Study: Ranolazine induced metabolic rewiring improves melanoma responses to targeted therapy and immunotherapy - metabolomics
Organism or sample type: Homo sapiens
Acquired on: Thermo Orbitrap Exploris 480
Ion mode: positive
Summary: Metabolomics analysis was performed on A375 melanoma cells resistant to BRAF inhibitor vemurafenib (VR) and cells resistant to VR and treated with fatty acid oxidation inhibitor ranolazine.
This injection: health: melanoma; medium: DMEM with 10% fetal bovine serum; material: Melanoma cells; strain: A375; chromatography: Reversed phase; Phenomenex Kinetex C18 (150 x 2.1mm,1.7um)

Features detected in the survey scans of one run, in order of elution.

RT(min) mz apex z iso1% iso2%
0.99 95.044 4.3e4 - - -
0.99 551.967 4.7e4 - - -
1.00 206.131 7.2e4 - - -
1.00 301.978 6.5e4 - - -
1.00 269.248 9.9e4 - - -
1.01 69.070 7.1e4 - - -
1.01 133.099 4.7e4 - - -
1.01 134.106 6.1e4 - - -
1.02 237.221 7.0e4 - - -
1.03 331.284 4.4e5 1 22 -
1.03 313.274 1.7e5 - - -
1.03 241.216 8.9e4 - - -
1.03 204.087 4.8e4 - - -
1.03 344.215 2.2e5 - - -
1.03 529.985 1.6e5 - - -
1.03 88.023 6.8e4 - - -
1.03 120.089 9.0e4 - - -
1.03 221.154 7.2e4 - - -
1.04 90.008 1.0e5 - - -
1.04 87.044 5.6e4 - - -
1.04 133.099 5.0e4 - - -
1.06 90.008 1.1e5 - - -
1.06 284.266 7.9e4 - - -
1.06 157.086 5.7e4 - - -
1.06 171.102 5.2e4 - - -
1.07 359.316 1.7e5 - - -
1.07 218.139 1.2e5 - - -
1.07 99.014 1.1e5 - - -
1.08 300.061 5.0e4 - - -
1.08 88.023 4.9e4 - - -
1.09 578.926 4.5e4 - - -
1.09 162.058 1.8e5 - - -
1.10 508.003 6.3e5 - - -
1.11 321.987 6.1e4 - - -
1.11 123.040 4.9e4 - - -
1.11 289.966 9.5e4 - - -
1.11 90.028 4.9e4 - - -
1.12 102.034 6.6e5 - - -
1.12 569.930 6.0e4 - - -
1.12 167.999 4.9e4 - - -
1.12 606.920 1.8e5 1 15 -
1.12 301.474 1.8e5 - - -
1.12 227.409 8.3e4 - - -
1.12 509.007 7.5e4 - - -
1.12 110.522 7.1e4 - - -
1.12 171.102 6.1e4 - - -
1.12 403.250 5.9e4 - - -
1.13 99.014 1.3e5 - - -
1.14 124.039 7.1e4 - - -
1.14 239.201 4.7e4 - - -
1.14 83.517 4.7e4 - - -
1.14 171.101 4.4e4 - - -
1.15 110.522 8.2e4 - - -
1.15 99.512 4.7e5 - - -
1.16 73.532 3.3e5 - - -
1.16 90.008 1.3e5 - - -
1.16 99.014 1.2e5 - - -
1.16 145.097 1.2e5 - - -
1.16 136.062 8.9e4 - - -
1.16 96.553 6.8e4 - - -
1.18 99.014 1.1e5 - - -
1.18 90.008 9.4e4 - - -
1.18 314.277 4.4e4 - - -
1.18 199.029 4.3e4 - - -
1.19 293.992 5.8e4 - - -
1.20 110.522 6.6e4 - - -
1.22 83.536 1.1e5 - - -
1.22 90.008 1.1e5 - - -
1.23 111.522 4.5e4 - - -
1.23 74.032 4.4e4 - - -
1.24 166.081 6.6e4 - - -
1.24 122.068 6.4e4 - - -
1.24 88.023 5.2e4 - - -
1.24 227.410 8.3e4 - - -
1.24 269.284 4.5e4 - - -
1.25 110.542 1.3e5 - - -
1.25 99.014 1.1e5 - - -
1.25 403.215 6.0e4 - - -
1.25 130.967 9.5e4 - - -
1.25 171.102 5.8e4 - - -
1.25 88.023 5.2e4 - - -
1.25 403.219 4.6e4 - - -
1.25 83.038 8.9e4 - - -
1.26 99.014 1.1e5 - - -
1.26 111.521 4.7e4 - - -
1.27 157.085 5.2e4 - - -
1.28 445.120 8.7e4 - - -
1.28 341.305 5.9e4 - - -
1.28 117.055 4.7e4 - - -
1.29 90.008 1.3e5 - - -
1.29 298.086 5.3e4 - - -
1.29 88.023 5.3e4 - - -
1.29 171.102 4.9e4 - - -
1.30 299.258 1.1e5 - - -
1.30 74.531 5.5e4 - - -
1.30 157.086 5.3e4 - - -
1.30 104.542 2.4e5 - - -
1.30 91.028 1.4e5 - - -
1.30 82.022 1.1e5 - - -
1.30 90.008 1.1e5 - - -
